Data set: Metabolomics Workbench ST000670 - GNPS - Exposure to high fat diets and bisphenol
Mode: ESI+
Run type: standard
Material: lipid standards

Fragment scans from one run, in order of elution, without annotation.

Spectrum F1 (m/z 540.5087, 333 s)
strong (>30%): 59.062 540.507
medium (5-30%): 149.024 352.359 447.237 447.326 447.347
weak (<5%): 289.181 299.069 301.055 307.186 327.192 447.273 447.373 464.447

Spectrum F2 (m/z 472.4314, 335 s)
strong (>30%): 472.435
medium (5-30%): 391.227 414.268 455.414
weak (<5%): 59.064 88.111 414.256 419.243 431.278 455.310 455.374

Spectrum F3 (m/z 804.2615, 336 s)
strong (>30%): 413.265 504.438 804.265
medium (5-30%): 414.269
weak (<5%): 301.143 385.256 414.298 741.221

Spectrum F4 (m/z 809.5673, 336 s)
strong (>30%): 579.533
medium (5-30%): 792.540 804.261 809.563
weak (<5%): 413.267 414.272

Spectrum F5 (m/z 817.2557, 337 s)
strong (>30%): 579.534 817.258
medium (5-30%): 59.062 792.540 809.565
weak (<5%): 804.265 809.590

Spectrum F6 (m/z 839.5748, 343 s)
strong (>30%): 579.534
medium (5-30%): 822.546 839.572

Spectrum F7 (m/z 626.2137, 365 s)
strong (>30%): 297.082 299.061 519.138 626.214
medium (5-30%): 223.063 225.042 239.094 281.051 313.113 355.070 359.028 369.122 387.132 429.088 445.119 503.107 609.189
weak (<5%): 167.055 285.009 315.092 371.101 415.036

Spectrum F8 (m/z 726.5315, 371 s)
strong (>30%): 681.469 726.527
medium (5-30%): 119.085 698.494
weak (<5%): 413.324 547.398

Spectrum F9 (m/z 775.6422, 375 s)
strong (>30%): 717.590
medium (5-30%): 184.073 736.564 775.641

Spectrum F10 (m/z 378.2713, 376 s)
strong (>30%): 180.957 184.071 198.965 216.979 258.041 264.267 274.974 293.989
medium (5-30%): 69.075 118.920 154.942 162.944 172.949 185.079 239.152 258.946 259.019 259.147 279.091 292.001 292.981 295.181

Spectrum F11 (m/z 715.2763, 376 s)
strong (>30%): 184.074 216.982 698.504
medium (5-30%): 154.938 190.961 198.962 258.031 264.155 264.266 293.991 378.075 378.269 399.289 413.264 414.267 516.515

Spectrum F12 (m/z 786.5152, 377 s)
strong (>30%): 579.533 786.524
medium (5-30%): 207.998 764.544

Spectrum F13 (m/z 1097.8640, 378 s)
strong (>30%): 786.524
medium (5-30%): 207.998 579.534 739.569
weak (<5%): 601.516 740.568

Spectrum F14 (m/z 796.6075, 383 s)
strong (>30%): 579.534 796.604
medium (5-30%): 580.537
weak (<5%): 327.289

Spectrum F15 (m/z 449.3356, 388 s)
strong (>30%): 59.063 149.024 391.285 413.267 436.342 449.338
medium (5-30%): 167.032 279.162

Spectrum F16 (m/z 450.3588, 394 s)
strong (>30%): 59.062 350.341
medium (5-30%): 60.066 60.082 88.112 350.212
weak (<5%): 149.022 266.150 391.285

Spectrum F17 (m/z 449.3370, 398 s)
strong (>30%): 413.266
medium (5-30%): 59.062 301.142 449.338
weak (<5%): 411.953

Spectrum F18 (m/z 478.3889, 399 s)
strong (>30%): 88.113 478.386
medium (5-30%): 413.267 449.336

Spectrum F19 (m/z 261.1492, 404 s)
strong (>30%): 98.977 116.985 158.013 159.017 177.024 178.047 195.017 196.023 196.056 201.063
medium (5-30%): 99.977 134.997 160.038 176.025 177.007 177.042 177.058 178.010 195.057 219.039 220.101 237.065

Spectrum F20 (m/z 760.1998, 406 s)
strong (>30%): 355.069 371.100 760.199
medium (5-30%): 299.061 359.029 429.089 445.119 637.093 653.122 700.231
weak (<5%): 223.063 225.041 285.008 297.082 373.081 415.035 418.995 447.098 475.002 549.021 593.156 743.173

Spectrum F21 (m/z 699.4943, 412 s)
strong (>30%): 699.492
medium (5-30%): 299.062 355.069 359.028 371.101 429.088 445.119 579.534 601.516 621.517
weak (<5%): 223.063 225.042 281.051 285.008 297.081 341.019 373.082 415.041 503.107 519.134 593.162 621.362

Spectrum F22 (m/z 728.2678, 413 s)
strong (>30%): 699.490 728.266
medium (5-30%): 355.070 579.531 601.516 700.233
weak (<5%): 285.009 299.061 359.028 371.099 429.088 445.118 725.966

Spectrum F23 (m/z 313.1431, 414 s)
strong (>30%): 91.055 149.023
medium (5-30%): 205.086 296.198
weak (<5%): 88.113 202.129

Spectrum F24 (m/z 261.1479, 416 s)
strong (>30%): 98.976 99.981 158.013 160.048 177.041 178.008 178.046 195.019 195.054
medium (5-30%): 56.972 116.986 117.988 134.997 140.002 141.003 159.050 177.067 196.020 218.069 219.019 238.065 244.202

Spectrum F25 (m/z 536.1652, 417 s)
strong (>30%): 299.062 536.165
medium (5-30%): 149.045 167.055 281.050 344.976 359.029 415.037 503.107 519.138
weak (<5%): 223.062 239.095 283.030

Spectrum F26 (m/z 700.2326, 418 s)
strong (>30%): 299.062 355.070 503.109 536.167 602.521 700.234
medium (5-30%): 167.056 223.062 225.041 239.095 283.032 285.009 344.977 359.028 371.102 415.038 429.085 445.120 519.137 580.538 593.157
weak (<5%): 281.048

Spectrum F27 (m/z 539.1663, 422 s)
strong (>30%): 539.164
medium (5-30%): 299.061 300.062 301.060 302.061 418.034 506.106 522.136
weak (<5%): 167.055 168.057 169.052 282.050 283.046 284.043 345.974 346.973 347.974 360.026 361.027 362.025 417.035 453.259

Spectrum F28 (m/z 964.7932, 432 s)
strong (>30%): 574.514 964.786
medium (5-30%): 413.264 590.486

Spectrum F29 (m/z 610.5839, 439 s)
strong (>30%): 59.063 573.463 610.585
medium (5-30%): 537.389 573.400
weak (<5%): 264.268 283.268 355.062 534.523 537.437 537.447 560.485 573.495

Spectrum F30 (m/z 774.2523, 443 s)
strong (>30%): 355.070 371.101 762.597 763.600 774.248
medium (5-30%): 184.073 285.009 299.062 359.028 429.087 445.119 515.412 601.513 602.516 667.174 725.505 726.506 764.512 764.603
weak (<5%): 329.214 492.343 519.134

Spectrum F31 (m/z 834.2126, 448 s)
strong (>30%): 834.216
medium (5-30%): 299.063 355.071 371.100 429.088 445.120 727.145 815.280
weak (<5%): 223.062 225.043 285.009 297.082 359.029 373.079 447.104 534.970 579.100 623.042 711.110 731.427 774.482 784.579

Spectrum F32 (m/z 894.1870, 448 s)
strong (>30%): 771.077 787.109 877.158 894.185
medium (5-30%): 549.021 594.937 608.990 683.008 789.088 834.219 845.097 859.146
weak (<5%): 239.095 299.062 355.071 460.952 475.005 478.960 534.971 612.947 668.955 757.026

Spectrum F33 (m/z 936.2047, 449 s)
strong (>30%): 594.938 683.008 771.075 787.105 789.086 877.158 894.184
medium (5-30%): 59.062 239.097 460.948 475.002 478.960 534.975 549.017 608.984 612.948 668.951 701.010 784.585 845.095 859.146 876.542

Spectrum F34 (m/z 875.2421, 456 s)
strong (>30%): 239.094 285.010 299.061 355.070 418.994 610.182 875.241
medium (5-30%): 59.063 167.054 268.979 344.976 373.078 400.985 415.034
weak (<5%): 221.082 225.042 281.052 303.018 359.028 489.054 577.126

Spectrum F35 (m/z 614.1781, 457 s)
strong (>30%): 614.181
medium (5-30%): 357.068 358.068 359.067
weak (<5%): 239.094 240.095 241.092 285.009 286.010 287.008 299.063 300.062 301.060 302.061 303.059 355.070 356.070 375.082 419.032 420.990 422.993 581.122

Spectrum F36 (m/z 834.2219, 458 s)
strong (>30%): 711.111 817.192 834.217
medium (5-30%): 239.095 355.070 418.994 489.055 534.969 549.021 608.988 614.179 623.040 697.059 727.143 785.129 799.181
weak (<5%): 167.055 299.061 415.036 460.954 475.003 552.978

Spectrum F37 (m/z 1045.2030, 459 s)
strong (>30%): 906.057 994.130 1010.166 1045.201
medium (5-30%): 743.973 817.992 832.045 862.248 862.577 905.063 920.111 924.074 938.123 1028.163
weak (<5%): 608.988 609.988 729.915 742.975 816.989 850.057 862.680 937.129

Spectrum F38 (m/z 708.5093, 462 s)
strong (>30%): 663.451 685.434 708.510
medium (5-30%): 495.264 551.327 607.389
weak (<5%): 439.203

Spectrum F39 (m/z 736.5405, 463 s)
strong (>30%): 721.504 736.540
medium (5-30%): 580.535

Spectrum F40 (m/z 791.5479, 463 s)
strong (>30%): 129.102 721.504 736.540 791.545
medium (5-30%): 87.057 580.544
weak (<5%): 736.484 736.656

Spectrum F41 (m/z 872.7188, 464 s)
strong (>30%): 872.715
medium (5-30%): 309.279 791.545
weak (<5%): 311.299 685.445 721.505 736.533 791.668 869.927

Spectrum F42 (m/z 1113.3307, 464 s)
strong (>30%): 872.715 1113.328
medium (5-30%): 309.279
weak (<5%): 59.063

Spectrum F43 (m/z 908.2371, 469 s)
strong (>30%): 785.129 801.162 908.238
medium (5-30%): 239.094 355.069 371.101 534.969 602.547 608.988 623.040 697.057 891.211
weak (<5%): 299.061 359.028 429.088 445.120 475.003 489.055 563.073 715.069 803.142 873.198

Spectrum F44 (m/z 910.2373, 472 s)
strong (>30%): 750.559 787.127 803.159 910.235
medium (5-30%): 610.985 625.036 699.056 802.160 893.207
weak (<5%): 239.094 299.062 355.071 357.067 371.100 536.966 608.986 609.568 609.993 698.056 785.129 786.134 801.160

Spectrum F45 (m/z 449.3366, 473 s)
strong (>30%): 59.062 413.266 449.335
medium (5-30%): 149.023 391.284 436.342

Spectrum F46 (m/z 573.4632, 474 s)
strong (>30%): 59.063 264.268 534.521 537.393 552.534 556.426 573.459
medium (5-30%): 282.277 534.551 535.554 552.445
weak (<5%): 552.630

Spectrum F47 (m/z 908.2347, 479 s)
strong (>30%): 785.130 801.159 908.235
medium (5-30%): 239.094 355.070 371.100 429.087 445.122 534.971 608.990 623.041 697.062 891.210
weak (<5%): 299.061 359.029 418.995 475.003 489.056 492.403 711.112 803.134 873.200

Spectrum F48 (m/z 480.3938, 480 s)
strong (>30%): 88.113 89.116 480.391
medium (5-30%): 90.121
weak (<5%): 445.367 463.370

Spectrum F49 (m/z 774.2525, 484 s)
strong (>30%): 651.143 667.174 757.225 774.249
medium (5-30%): 167.054 225.042 239.094 299.060 355.069 359.027 418.995 429.087 475.003 489.054 563.073 685.184
weak (<5%): 221.083 295.102 400.982 727.228 739.212

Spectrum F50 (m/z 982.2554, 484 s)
strong (>30%): 859.147 875.179 982.254
medium (5-30%): 239.094 608.988 667.174 683.004 697.057 771.075 785.125 801.159
weak (<5%): 299.061 355.068 418.994 475.000 489.053 549.018 563.074 637.089 651.145 774.250 965.230

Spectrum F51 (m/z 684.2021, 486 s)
strong (>30%): 341.017 355.069 359.028 429.087 684.199
medium (5-30%): 207.032 221.084 225.043 239.095 266.999 281.051 285.010 295.103 299.061 400.984 489.055
weak (<5%): 147.065 149.045 418.995 445.119 475.002 682.012

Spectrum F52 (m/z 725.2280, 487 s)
strong (>30%): 712.231 725.228
medium (5-30%): 59.063

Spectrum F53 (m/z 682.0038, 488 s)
strong (>30%): 496.268 553.336 608.392 664.454 665.459
medium (5-30%): 359.025 429.100 440.190 497.279 497.305 552.324 552.353 609.390 664.418 665.517
weak (<5%): 161.137 355.077 580.446 622.002 665.500

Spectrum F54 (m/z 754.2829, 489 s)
strong (>30%): 88.113 691.162 754.278
weak (<5%): 434.086

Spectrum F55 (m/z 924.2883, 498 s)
strong (>30%): 924.286
medium (5-30%): 355.069 357.067 371.100 372.100 373.099 445.120 447.117 630.475 630.578 817.197
weak (<5%): 239.093 299.061 356.070 359.027 361.025 429.085 430.087 431.086 446.117 505.109 711.117

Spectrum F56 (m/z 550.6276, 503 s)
strong (>30%): 550.625
medium (5-30%): 478.390 492.407
weak (<5%): 149.059 150.065 151.065 167.073 175.113 307.116 363.171 391.281 419.239 420.348 421.363 436.345 454.311 475.289 477.425 492.352

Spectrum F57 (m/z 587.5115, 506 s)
strong (>30%): 59.062 587.514
medium (5-30%): 552.507 570.425
weak (<5%): 413.263 552.538 570.392

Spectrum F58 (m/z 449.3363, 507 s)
strong (>30%): 59.062
medium (5-30%): 149.023 150.027 151.028 350.336 350.351 393.287
weak (<5%): 59.086

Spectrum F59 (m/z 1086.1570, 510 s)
strong (>30%): 965.032 1053.103 1069.134 1086.160
medium (5-30%): 876.961 891.011
weak (<5%): 239.095 534.970 608.989 668.954 742.974 788.889 802.941 983.042 1071.112

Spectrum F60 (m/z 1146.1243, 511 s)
strong (>30%): 1113.069 1146.126
medium (5-30%): 876.960 936.927 965.029 1024.999 1053.102 1069.131 1086.159 1131.078
weak (<5%): 534.972 668.957 742.976 788.887 802.940 862.905 891.013 950.972 1071.111 1114.069 1129.098

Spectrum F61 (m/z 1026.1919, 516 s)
strong (>30%): 905.063 993.134 1026.190
medium (5-30%): 728.921 742.973 816.992 831.043 1009.165
weak (<5%): 221.084 239.094 534.969 594.935 608.988 683.006 799.245 923.073

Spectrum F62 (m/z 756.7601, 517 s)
strong (>30%): 239.098 299.058 359.028 415.050 503.109 551.513
medium (5-30%): 355.070 365.130 366.151 429.088 593.569

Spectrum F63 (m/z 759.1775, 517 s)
strong (>30%): 281.051 282.051 299.061 300.063 341.018 355.070 356.071 415.037 416.038 429.089 430.090 503.107 504.107
medium (5-30%): 147.065 149.044 221.084 222.085 239.095 342.019 359.028 360.029 756.790
